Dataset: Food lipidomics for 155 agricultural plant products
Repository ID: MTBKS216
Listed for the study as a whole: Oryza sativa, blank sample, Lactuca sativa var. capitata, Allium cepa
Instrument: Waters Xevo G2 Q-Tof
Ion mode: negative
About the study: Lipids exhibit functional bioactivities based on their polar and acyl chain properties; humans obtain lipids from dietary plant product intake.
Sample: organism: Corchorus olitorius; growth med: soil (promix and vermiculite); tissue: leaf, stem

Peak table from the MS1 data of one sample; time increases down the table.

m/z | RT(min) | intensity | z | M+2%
125.872 | 0.70 | 2.9e2 | - | -
134.866 | 0.70 | 2.5e2 | - | -
162.838 | 0.70 | 2.3e2 | - | -
122.034 | 0.70 | 2.0e2 | - | -
513.105 | 0.70 | 1.9e2 | - | -
195.811 | 0.72 | 5.5e2 | - | -
682.298 | 0.72 | 2.9e2 | - | -
223.840 | 0.72 | 2.4e2 | - | -
144.926 | 0.72 | 2.0e2 | - | -
299.862 | 0.72 | 2.3e2 | - | -
106.041 | 0.73 | 3.4e2 | - | -
263.890 | 0.73 | 4.5e2 | - | -
671.276 | 0.73 | 2.6e2 | - | -
293.177 | 0.73 | 3.6e2 | - | -
206.973 | 0.73 | 2.9e2 | - | -
187.861 | 0.73 | 2.6e2 | - | -
636.348 | 0.74 | 5.1e2 | - | -
257.820 | 0.75 | 6.0e2 | - | -
121.041 | 0.75 | 2.0e2 | - | -
125.874 | 0.75 | 2.6e2 | - | -
220.845 | 0.76 | 2.0e2 | - | -
303.939 | 0.76 | 2.3e2 | - | -
320.718 | 0.77 | 3.6e2 | - | -
463.088 | 0.77 | 2.3e2 | - | -
144.878 | 0.77 | 6.0e2 | - | -
199.803 | 0.78 | 3.5e2 | - | -
293.174 | 0.78 | 3.6e2 | - | -
158.975 | 0.78 | 3.6e2 | - | -
515.128 | 0.78 | 3.1e2 | - | -
353.092 | 0.78 | 2.2e2 | - | -
148.054 | 0.79 | 2.6e2 | - | -
178.978 | 0.79 | 2.5e2 | - | -
223.843 | 0.79 | 2.3e2 | - | -
210.949 | 0.79 | 2.6e2 | - | -
293.178 | 0.81 | 2.6e2 | - | -
299.005 | 0.81 | 1.9e2 | - | -
320.715 | 0.82 | 3.6e2 | - | -
698.281 | 0.82 | 3.5e2 | - | -
162.840 | 0.82 | 2.8e2 | - | -
681.301 | 0.82 | 7.0e2 | - | -
